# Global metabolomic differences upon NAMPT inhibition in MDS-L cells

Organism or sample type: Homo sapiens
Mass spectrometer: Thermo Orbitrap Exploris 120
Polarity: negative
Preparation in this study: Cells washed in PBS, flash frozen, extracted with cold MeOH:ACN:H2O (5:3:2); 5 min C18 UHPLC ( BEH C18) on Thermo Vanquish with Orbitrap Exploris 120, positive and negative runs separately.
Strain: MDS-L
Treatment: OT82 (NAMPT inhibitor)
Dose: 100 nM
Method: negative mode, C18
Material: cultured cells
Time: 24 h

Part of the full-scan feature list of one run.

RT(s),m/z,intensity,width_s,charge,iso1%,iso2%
123,214.833,1.3e5,7,-,-,-
123,177.056,1.2e5,2,-,-,-
123,325.166,9.9e4,6,-,-,-
123,871.691,7.0e4,11,-,-,-
123,747.566,6.5e4,12,-,-,-
123,732.482,6.2e4,8,-,-,-
123,293.180,9.7e4,2,-,-,-
123,245.845,7.4e4,5,-,-,-
123,395.239,6.3e4,6,-,-,-
123,329.197,6.3e4,9,-,-,-
123,236.879,5.4e4,6,-,-,-
123,857.675,5.2e4,4,-,-,-
123,148.907,5.1e4,2,-,-,-
124,329.233,2.6e5,2,1,18,-
124,832.512,1.6e5,11,-,-,-
124,103.957,8.7e4,9,-,-,-
124,273.171,6.9e4,4,-,-,-
124,345.228,6.8e4,6,-,-,-
124,229.181,3.4e5,2,-,-,-
124,482.255,2.0e5,6,-,-,-
124,215.051,2.0e5,2,-,-,-
124,478.294,1.8e5,2,-,-,-
124,219.103,6.4e4,2,-,-,-
124,501.271,4.4e4,3,-,-,-
124,487.255,3.9e4,1,-,-,-
124,734.498,1.7e5,10,-,-,-
124,347.094,1.3e5,12,-,-,-
124,809.516,8.0e4,11,-,-,-
124,899.505,5.4e4,2,-,-,-
124,289.129,4.7e4,2,-,-,-
124,357.210,4.5e4,2,-,-,-
124,135.044,4.2e4,2,-,-,-
124,813.540,7.8e4,9,-,-,-
124,165.092,5.5e4,2,-,-,-
125,179.071,7.9e4,2,-,-,-
125,247.843,6.4e4,6,-,-,-
125,185.155,6.0e4,11,-,-,-
125,325.202,5.7e4,7,-,-,-
125,271.155,5.4e4,3,-,-,-
125,872.694,4.9e4,4,-,-,-
125,418.271,4.5e4,2,-,-,-
125,760.513,4.1e5,12,1,45,-
125,293.175,4.0e5,2,1,15,-
125,819.596,2.1e5,11,-,-,-
125,271.191,2.0e5,2,-,-,-
125,166.051,2.0e5,3,-,-,-
125,469.168,1.2e5,1,-,-,-
125,149.945,1.2e5,7,-,-,-
125,869.611,1.1e5,10,-,-,-
125,332.174,1.0e5,7,-,-,-
125,883.534,1.0e5,8,-,-,-
125,838.554,9.5e4,13,-,-,-
125,237.150,8.4e4,4,-,-,-
125,807.502,6.2e4,6,-,-,-
125,829.579,6.0e4,8,-,-,-
125,349.242,5.5e4,1,-,-,-
125,173.082,5.3e4,9,-,-,-
125,925.521,4.5e4,1,-,-,-
125,429.333,4.3e4,1,-,-,-
125,834.529,3.2e5,10,-,-,-
125,305.176,3.0e5,3,1,22,-
125,462.257,2.7e5,3,2,69,-
125,189.092,1.9e5,3,-,-,-
125,193.087,1.9e5,2,-,-,-
125,761.581,1.1e5,11,-,-,-
125,782.497,1.1e5,11,-,-,-
125,855.595,8.6e4,9,-,-,-
125,205.087,8.5e4,4,-,-,-
125,431.177,5.5e4,6,-,-,-
125,118.933,5.1e4,2,-,-,-
125,778.560,2.7e5,12,1,57,-
125,387.287,2.1e5,2,-,-,-
125,842.592,1.9e5,12,-,-,-
125,337.238,9.5e4,3,-,-,-
125,327.218,8.3e4,9,-,-,-
125,365.088,6.1e4,3,-,-,-
125,281.176,5.4e4,3,-,-,-
126,828.576,1.1e5,12,-,-,-
126,339.182,8.8e4,7,-,-,-
126,820.601,8.6e4,12,-,-,-
126,585.328,8.1e4,2,-,-,-
126,451.362,7.0e4,14,-,-,-
126,197.118,6.9e4,2,-,-,-
126,122.025,6.8e4,5,-,-,-
126,224.028,2.2e5,2,-,-,-
126,868.607,1.9e5,14,-,-,-
126,464.375,1.7e5,12,-,-,-
126,248.080,1.2e5,5,-,-,-
126,357.228,8.8e4,4,-,-,-
126,826.560,6.8e4,9,-,-,-
126,793.535,5.5e4,4,-,-,-
126,762.585,5.5e4,5,-,-,-
126,358.122,4.9e4,2,-,-,-
126,155.108,4.1e4,2,-,-,-
126,392.292,4.1e4,2,-,-,-
126,818.592,4.2e5,11,-,-,-
126,802.560,3.4e5,13,1,50,-
126,812.535,3.2e5,11,-,-,-
126,817.580,3.1e5,12,-,-,-
126,283.191,2.1e5,5,-,-,-
126,93.021,1.6e5,42,-,-,-
126,177.092,1.2e5,5,-,-,-
126,804.612,7.8e4,9,-,-,-
126,116.934,6.8e4,11,-,-,-
126,168.989,4.9e4,2,-,-,-
127,229.145,3.2e5,2,-,-,-
127,854.592,1.1e5,11,-,-,-
127,99.009,1.0e5,2,-,-,-
127,212.075,8.7e4,2,-,-,-
127,806.497,8.3e4,9,-,-,-
127,814.560,8.1e4,10,-,-,-
127,844.606,8.0e4,9,-,-,-
127,794.547,7.6e4,6,-,-,-
127,611.329,5.3e4,2,-,-,-
127,840.576,1.5e5,12,-,-,-
127,909.550,1.3e5,6,-,-,-
127,790.539,7.8e4,10,-,-,-
127,783.501,6.5e4,8,-,-,-
127,503.108,6.0e4,8,-,-,-
127,301.202,5.5e4,4,-,-,-
127,269.139,5.2e4,5,-,-,-
127,808.513,1.5e5,10,-,-,-
127,377.201,1.4e5,2,-,-,-
127,227.202,1.3e5,9,-,-,-
127,342.173,7.8e4,2,-,-,-
127,448.167,7.7e4,4,-,-,-
127,315.254,6.2e4,2,-,-,-
127,134.035,5.9e4,8,-,-,-
127,255.160,5.7e4,4,-,-,-
127,349.091,5.6e4,5,-,-,-
127,251.165,5.3e4,6,-,-,-
127,135.044,3.7e4,2,-,-,-
127,263.060,3.4e5,1,-,-,-
127,191.108,3.1e5,2,-,-,-
127,804.577,2.7e5,11,1,46,-
127,417.268,2.3e5,14,-,-,-
127,436.283,1.9e5,4,-,-,-
127,843.595,1.2e5,9,-,-,-
127,766.539,9.7e4,12,-,-,-
127,180.067,9.0e4,3,-,-,-
127,593.873,8.4e4,5,-,-,-
127,136.991,7.5e4,1,-,-,-
127,722.513,6.9e4,9,-,-,-
127,257.139,6.6e4,6,-,-,-
127,241.145,6.0e4,5,-,-,-
127,405.249,5.3e4,4,-,-,-
128,837.548,3.2e5,10,-,-,-
128,287.186,1.8e5,2,-,-,-
128,195.139,1.5e5,2,-,-,-
128,174.887,8.3e4,18,-,-,-
128,739.511,8.3e4,8,-,-,-
128,794.582,6.8e4,10,-,-,-
128,73.030,6.2e4,4,-,-,-
128,824.545,5.4e4,6,-,-,-
128,795.551,5.3e4,5,-,-,-
128,415.234,5.2e4,3,-,-,-
128,203.108,1.7e5,3,-,-,-
128,788.536,1.2e5,10,-,-,-
128,285.134,6.6e4,4,-,-,-
128,391.270,6.3e4,9,-,-,-
128,255.087,6.2e4,2,-,-,-
128,128.960,6.0e4,3,-,-,-
128,344.175,5.7e4,2,-,-,-
128,225.150,5.4e4,4,-,-,-
128,315.181,4.5e4,3,-,-,-
128,223.134,2.3e5,2,-,-,-
128,211.127,9.0e4,7,-,-,-
128,341.233,8.4e4,4,-,-,-
128,384.268,7.4e4,3,-,-,-
128,97.066,5.8e4,7,-,-,-
128,319.177,5.1e4,3,-,-,-
128,295.086,4.1e4,2,-,-,-
128,764.524,1.7e5,16,1,63,-
128,748.529,9.6e4,9,-,-,-
128,160.038,7.7e4,30,-,-,-
128,864.574,7.0e4,11,-,-,-
128,215.051,6.7e4,4,-,-,-
128,377.273,5.8e4,2,-,-,-
129,227.165,4.2e5,2,1,19,-
129,408.312,3.7e5,6,-,-,-
129,750.544,7.2e4,6,-,-,-
129,513.238,7.0e4,2,-,-,-
129,398.283,6.3e4,2,-,-,-
129,249.150,2.2e5,1,-,-,-
129,394.296,2.1e5,3,1,34,-
129,475.197,1.1e5,3,-,-,-
129,841.579,8.0e4,12,-,-,-
129,251.060,7.5e4,3,-,-,-
129,367.358,7.0e4,5,-,-,-
129,325.079,6.9e4,1,-,-,-
129,129.019,5.7e4,3,-,-,-
129,301.166,5.6e4,2,-,-,-
129,468.234,5.1e4,3,-,-,-
129,343.212,4.8e4,3,-,-,-
129,345.283,4.1e4,2,-,-,-
129,219.103,2.0e5,2,-,-,-
129,448.175,1.7e5,2,-,-,-
129,489.213,1.6e5,4,-,-,-
129,333.207,5.3e4,2,-,-,-
130,285.207,3.4e5,2,1,13,-
130,371.138,2.8e5,14,-,-,-
130,169.123,1.9e5,5,-,-,-
130,315.145,6.6e4,2,-,-,-
130,440.998,5.4e4,1,-,-,-
130,371.244,2.6e5,2,-,-,-
130,403.252,2.4e5,14,-,-,-
130,421.263,2.1e5,11,-,-,-
130,407.283,2.0e5,8,-,-,-
130,616.461,1.6e5,2,-,-,-
130,429.244,1.4e5,2,-,-,-
130,527.253,1.2e5,22,-,-,-
130,404.328,1.2e5,3,-,-,-
130,506.137,1.1e5,3,-,-,-
130,389.237,1.1e5,4,-,-,-
130,521.220,1.0e5,14,-,-,-
130,390.276,9.6e4,6,-,-,-
130,359.262,9.5e4,14,-,-,-
130,452.294,8.5e4,4,-,-,-
130,888.569,8.4e4,6,-,-,-
130,358.250,7.8e4,4,-,-,-
130,740.523,7.6e4,7,-,-,-
130,359.120,5.9e4,1,-,-,-
130,357.123,3.9e5,13,-,-,-
130,443.196,3.0e5,14,1,24,-
130,339.236,2.5e5,9,-,-,-
130,835.533,2.4e5,12,-,-,-
130,455.267,2.0e5,8,-,-,-
130,311.117,1.9e5,3,-,-,-
130,132.900,1.9e5,8,-,-,-
130,408.269,1.9e5,3,-,-,-
130,225.111,1.8e5,2,-,-,-
130,597.368,1.7e5,6,1,58,-
130,479.118,1.6e5,9,1,46,58
130,136.863,1.6e5,8,-,-,-
130,489.147,1.5e5,5,-,-,-
130,137.892,1.5e5,6,-,-,-
130,435.278,1.3e5,12,-,-,-
130,503.163,1.2e5,4,-,-,-
130,399.252,1.1e5,10,-,-,-
130,371.066,1.1e5,1,-,-,-
130,565.396,1.1e5,2,-,-,-
130,387.239,9.1e4,4,-,-,-
130,792.532,9.0e4,17,-,-,-
130,297.207,8.7e4,6,-,-,-
130,119.035,8.0e4,4,-,-,-
130,545.264,6.2e4,5,-,-,-
130,450.271,5.7e4,2,-,-,-
130,399.975,5.0e4,3,-,-,-
130,366.164,3.6e5,8,-,-,-
130,343.267,2.0e5,10,-,-,-
130,738.508,1.9e5,11,-,-,-
130,422.150,1.4e5,6,-,-,-
130,256.236,1.4e5,18,-,-,-
130,859.534,9.1e4,6,-,-,-
130,269.176,7.9e4,2,-,-,-
130,910.553,7.9e4,5,1,75,-
130,229.108,7.1e4,6,-,-,-
130,481.302,6.7e4,2,-,-,-
130,862.554,6.7e4,2,-,-,-
130,523.294,6.5e4,2,-,-,-
130,790.560,6.0e4,12,-,-,-
130,641.090,5.9e4,3,-,-,-
130,525.310,4.2e4,3,-,-,-
130,155.866,4.2e4,4,-,-,-
131,412.170,3.0e5,5,1,22,-
131,343.231,1.0e5,10,-,-,-
131,373.223,7.2e4,17,-,-,-
131,180.957,4.9e4,3,-,-,-
131,243.160,1.4e5,4,-,-,-
131,498.263,1.2e5,1,-,-,-
131,167.144,1.1e5,1,-,-,-
131,219.088,8.5e4,4,-,-,-
131,395.238,6.2e4,3,-,-,-
131,199.134,6.1e4,1,-,-,-
131,221.067,4.6e4,3,-,-,-
131,378.294,2.4e5,5,-,-,-
131,136.863,1.6e5,1,-,-,-
131,405.268,1.4e5,17,-,-,-
131,409.315,1.0e5,6,-,-,-
131,128.960,8.6e4,5,-,-,-
131,405.286,7.4e4,5,-,-,-
131,327.218,7.2e4,6,-,-,-
131,547.422,6.5e4,2,-,-,-
131,299.187,6.4e4,2,-,-,-
131,289.129,6.0e4,5,-,-,-
131,87.045,5.2e4,4,-,-,-
131,319.140,4.4e4,2,-,-,-
131,277.181,2.2e5,2,-,-,-
131,413.166,1.7e5,8,-,-,-
131,173.082,7.1e4,6,-,-,-
131,345.155,5.9e4,4,-,-,-
131,398.283,5.8e4,3,-,-,-
132,135.895,4.3e5,7,-,-,-
132,194.082,2.8e5,2,-,-,-
132,253.181,1.6e5,2,-,-,-
132,687.578,1.0e5,2,-,-,-
132,497.168,9.4e4,14,-,-,-
132,289.087,9.3e4,2,-,-,-
132,653.358,8.9e4,5,-,-,-
132,393.374,8.5e4,6,-,-,-
132,510.262,7.5e4,2,-,-,-
132,297.171,7.3e4,2,-,-,-
132,353.182,4.7e4,2,-,-,-
132,403.325,3.8e5,11,-,-,-
132,426.187,2.0e5,9,-,-,-
132,153.869,1.3e5,6,-,-,-
132,241.217,1.2e5,9,-,-,-
132,309.207,7.6e4,9,-,-,-
132,367.168,7.4e4,12,-,-,-
132,307.078,7.0e4,2,-,-,-
132,199.098,6.7e4,4,-,-,-
132,587.239,6.6e4,6,-,-,-
132,343.213,5.8e4,2,-,-,-
132,245.845,5.7e4,2,-,-,-
132,473.385,2.9e5,21,-,-,-
132,391.289,2.3e5,13,1,36,-
132,579.357,2.1e5,11,-,-,-
132,223.798,1.7e5,5,-,-,-
132,361.278,1.5e5,13,-,-,-
132,381.195,1.4e5,5,-,-,-
132,617.482,9.7e4,13,-,-,-
132,146.908,9.6e4,8,-,-,-
132,283.155,8.8e4,3,-,-,-
132,481.115,8.1e4,3,-,-,-
132,423.145,7.7e4,11,-,-,-
132,418.271,7.3e4,7,-,-,-
132,739.512,7.2e4,9,-,-,-
132,340.240,6.8e4,1,-,-,-
132,513.238,6.0e4,2,-,-,-
132,385.260,5.6e4,2,-,-,-
132,229.145,4.2e4,2,-,-,-
133,357.247,3.5e5,12,-,-,-
133,348.203,2.7e5,4,-,-,-
133,421.299,1.8e5,6,-,-,-
133,155.866,8.8e4,3,-,-,-
133,472.257,8.3e4,7,-,-,-
133,531.248,8.1e4,5,-,-,-
133,387.276,7.9e4,2,-,-,-
133,521.259,6.6e4,4,-,-,-
133,134.035,6.4e4,6,-,-,-
133,295.228,6.3e4,2,-,-,-
133,179.056,5.4e4,4,-,-,-
133,418.344,1.6e5,8,-,-,-
133,281.249,1.1e5,8,-,-,-
133,212.835,9.4e4,4,-,-,-
133,227.092,8.1e4,2,-,-,-
133,345.283,6.9e4,3,-,-,-
133,256.846,6.0e4,2,-,-,-
133,165.041,5.5e4,4,-,-,-
133,392.309,3.8e5,21,1,19,-
133,426.877,3.2e5,2,-,-,-
133,405.304,1.9e5,10,-,-,-
133,509.261,1.8e5,11,-,-,-
133,611.402,1.2e5,4,1,56,-
133,455.276,1.0e5,13,-,-,-
133,790.539,8.4e4,4,-,-,-
133,155.071,6.8e4,3,-,-,-
133,156.991,6.0e4,3,-,-,-
133,869.611,5.4e4,3,-,-,-
133,157.051,4.9e4,1,-,-,-
133,481.302,4.8e4,1,-,-,-
133,225.150,4.4e5,2,-,-,-
133,430.871,4.2e5,1,-,-,-
133,311.223,3.5e5,2,-,-,-
133,474.879,2.2e5,1,-,-,-
133,476.876,2.1e5,1,-,-,-
133,432.868,2.0e5,1,-,-,-
133,318.905,2.0e5,2,-,-,-
133,316.907,1.9e5,1,-,-,-
133,155.874,1.9e5,4,-,-,-
133,367.223,1.7e5,12,-,-,-
133,408.269,1.7e5,2,-,-,-
133,488.895,1.5e5,1,-,-,-
133,427.182,1.4e5,12,-,-,-
133,521.387,1.4e5,9,-,-,-
133,490.892,1.2e5,1,-,-,-
133,464.850,1.1e5,1,-,-,-
133,472.882,9.9e4,1,-,-,-
133,768.531,9.2e4,7,-,-,-
133,363.185,8.4e4,7,-,-,-
133,854.591,7.2e4,2,-,-,-
133,536.406,5.6e4,4,-,-,-
133,217.108,5.5e4,4,-,-,-
134,136.863,1.8e5,2,-,-,-
134,677.449,6.3e4,2,-,-,-
134,134.047,5.2e4,5,-,-,-
134,299.223,1.4e5,2,-,-,-
134,448.167,1.1e5,6,-,-,-
134,99.045,8.1e4,4,-,-,-
134,144.923,6.8e4,3,-,-,-
134,377.273,6.5e4,6,-,-,-
134,119.035,6.4e4,1,-,-,-
134,731.569,4.0e5,2,1,55,-
134,91.022,3.9e5,1,-,-,-
134,537.341,3.3e5,1,-,-,-
134,641.358,3.0e5,3,1,38,-
134,293.153,2.2e5,1,-,-,-
134,145.051,2.1e5,1,-,-,-
134,419.283,1.8e5,2,-,-,-
134,342.153,1.8e5,2,-,-,-
